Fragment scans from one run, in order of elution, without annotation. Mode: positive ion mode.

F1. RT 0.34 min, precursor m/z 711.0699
177.0430 128
179.0401 73
230.0457 46
232.0429 47
283.0502 223
285.0466 340
287.0428 72
336.0529 480
338.0497 999
340.0474 338
389.0565 173
391.0532 480
393.0506 228
442.0588 175
444.0562 691
446.0523 489
495.0618 120
497.0581 780
499.0551 777
550.0618 124
552.0593 161
603.0651 115
605.0625 286
658.0672 167
711.0685 272

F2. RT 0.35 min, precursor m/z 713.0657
177.0431 89
179.0397 83
232.0434 46
283.0498 124
285.0470 316
287.0441 181
336.0538 241
338.0502 819
340.0468 697
342.0446 141
389.0565 83
391.0529 332
393.0491 414
395.0466 129
442.0576 66
444.0568 465
446.0537 796
448.0505 326
497.0602 377
499.0575 999
501.0528 597
552.0593 195
553.0590 45
554.0560 150
605.0639 208
607.0603 346
658.0655 66
660.0609 193
713.0663 365

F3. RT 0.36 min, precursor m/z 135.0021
51.0331 100
90.0402 89
91.0548 45
93.0353 316
135.0012 999

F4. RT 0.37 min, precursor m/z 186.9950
104.9930 999
112.8959 626
186.9948 254

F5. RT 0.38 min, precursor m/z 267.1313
98.9843 13
104.1103 54
112.8980 92
114.8937 311
116.8895 130
136.9371 31
166.9507 121
168.9462 326
185.0962 127
250.1079 321
267.1295 999

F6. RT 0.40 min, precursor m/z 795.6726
136.9394 500
212.8701 436
218.9406 126
218.9548 169
234.9212 807
236.9089 219
268.8289 187
268.8422 140
270.8219 351
286.7971 338
292.8772 487
294.8755 440
308.8442 300
310.8566 401
316.9148 999
332.8840 338
332.9002 334
334.8868 365
430.8690 414
442.7411 210
450.8595 181
474.8481 186
488.8243 126
496.9049 254
498.8952 127
512.8909 322
514.8553 258
516.6920 259
517.8700 259
556.6937 201
570.8265 510
599.8793 139
615.8234 212
628.8035 143
696.6700 150
697.6799 150

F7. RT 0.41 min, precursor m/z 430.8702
136.9400 810
234.9169 999
332.8945 785
430.8735 109

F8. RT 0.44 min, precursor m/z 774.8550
136.9402 195
218.9438 320
234.9169 247
284.8106 42
300.9463 319
308.8476 93
316.9205 999
332.8932 282
398.9270 331
414.8979 323
415.1417 45
429.1461 46
464.7668 42
480.9293 371
496.9004 863
504.8040 59
512.8654 129
512.8870 71
578.7289 89
578.9048 619
578.9487 43
594.8760 946
610.8511 184
676.8821 520
714.8392 56
774.8564 999

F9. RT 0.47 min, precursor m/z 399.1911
136.9402 499
202.9704 26
218.9429 275
234.9184 79
300.9456 320
301.1158 28
316.9185 205
317.0539 42
381.1824 35
399.1913 999

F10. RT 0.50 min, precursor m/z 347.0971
120.9664 999
287.0762 783
347.0948 348

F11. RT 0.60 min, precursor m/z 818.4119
119.0856 106
281.1370 57
387.1789 237
404.2056 137
415.2110 999
432.2375 498
818.4091 213

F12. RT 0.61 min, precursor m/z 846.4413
119.0858 138
135.0803 53
281.1382 116
415.2101 999
432.2364 433
846.4376 158

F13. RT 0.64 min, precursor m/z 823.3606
409.1574 195
437.1920 999
453.1618 207
823.3619 292

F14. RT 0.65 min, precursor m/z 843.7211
415.2134 69
432.2401 45
453.1677 999
454.1636 51
455.1671 153
456.1687 162
457.1725 100

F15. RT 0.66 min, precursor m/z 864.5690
119.0896 120
133.0639 51
135.0789 55
281.1406 130
295.1125 48
297.1381 48
298.1389 57
415.2097 999
415.2336 57
416.2137 493
417.2173 208
432.2354 802
433.2092 73
433.2358 85
433.2575 58
434.2452 320
437.1951 422
448.2275 47
449.2044 114
450.1983 255
453.1655 297
454.1760 95

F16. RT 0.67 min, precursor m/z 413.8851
88.1102 382
119.0834 999
130.0804 464
397.1992 405

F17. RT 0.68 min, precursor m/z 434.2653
107.0854 44
119.0856 623
120.0887 390
121.0921 111
135.0803 244
136.0836 174
137.0862 73
282.1405 78
283.1423 106
416.2129 53
417.2163 999

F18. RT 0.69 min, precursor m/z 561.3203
104.1078 40
130.0853 45
147.1126 108
184.0733 204
185.0764 48
525.3182 82
543.3273 999

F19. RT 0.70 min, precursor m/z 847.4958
119.0857 155
120.0890 50
135.0803 50
281.1374 91
282.1411 45
415.2104 999
416.2147 972
432.2367 411
433.2409 400

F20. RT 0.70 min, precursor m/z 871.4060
415.2125 42
453.1683 141
454.1728 204
455.1678 769
456.1686 999
457.1703 567

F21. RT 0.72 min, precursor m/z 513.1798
98.9782 14
124.9906 43
185.0124 31
233.0455 31
245.0345 13
259.0605 34
275.0542 23
289.0660 19
319.0894 52
379.1086 77
423.1482 33
453.1576 278
471.1641 53
495.2917 14
496.1857 100
496.3893 14
513.1775 999

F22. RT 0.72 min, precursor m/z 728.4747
119.0857 108
281.1374 55
415.2101 999
432.2364 414

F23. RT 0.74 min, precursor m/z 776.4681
119.0857 111
281.1382 59
415.2112 999
432.2373 427
454.1692 64
455.1681 94
456.1693 105
776.4677 72

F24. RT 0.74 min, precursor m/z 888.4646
415.2044 56
457.2196 166
473.2621 787
474.2625 999
888.4649 76

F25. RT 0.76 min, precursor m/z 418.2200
119.0856 600
120.0889 506
121.0930 131
122.0990 34
133.0650 101
135.0794 74
136.0836 63
233.1199 40
245.0955 26
249.1109 95
267.1206 67
284.1460 52
341.1798 79
383.2613 30
401.2082 39
401.2856 49
401.3521 25
418.2197 999

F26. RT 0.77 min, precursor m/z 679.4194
264.1951 69
265.1801 69
265.2192 51
341.1785 468
359.1946 999
383.1910 129
416.2086 104
437.1812 88
453.1642 264
619.1823 79
643.4009 67
661.4003 190

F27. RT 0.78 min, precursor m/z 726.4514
119.0856 118
281.1386 55
295.2254 109
415.2102 999
432.2357 304

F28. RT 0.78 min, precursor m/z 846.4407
119.0857 103
281.1381 74
415.2102 999
432.2371 280
846.4403 105

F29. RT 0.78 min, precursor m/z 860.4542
119.0862 123
133.1003 50
281.1389 69
295.1529 95
415.2126 457
429.2263 999
432.2358 180
446.2518 703
474.2757 54
860.4630 167

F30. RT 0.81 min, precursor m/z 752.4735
119.0853 105
281.1365 72
415.2109 999
432.2364 220

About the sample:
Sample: run type: pooled QC; method: reversed phase LC-QTOF
Data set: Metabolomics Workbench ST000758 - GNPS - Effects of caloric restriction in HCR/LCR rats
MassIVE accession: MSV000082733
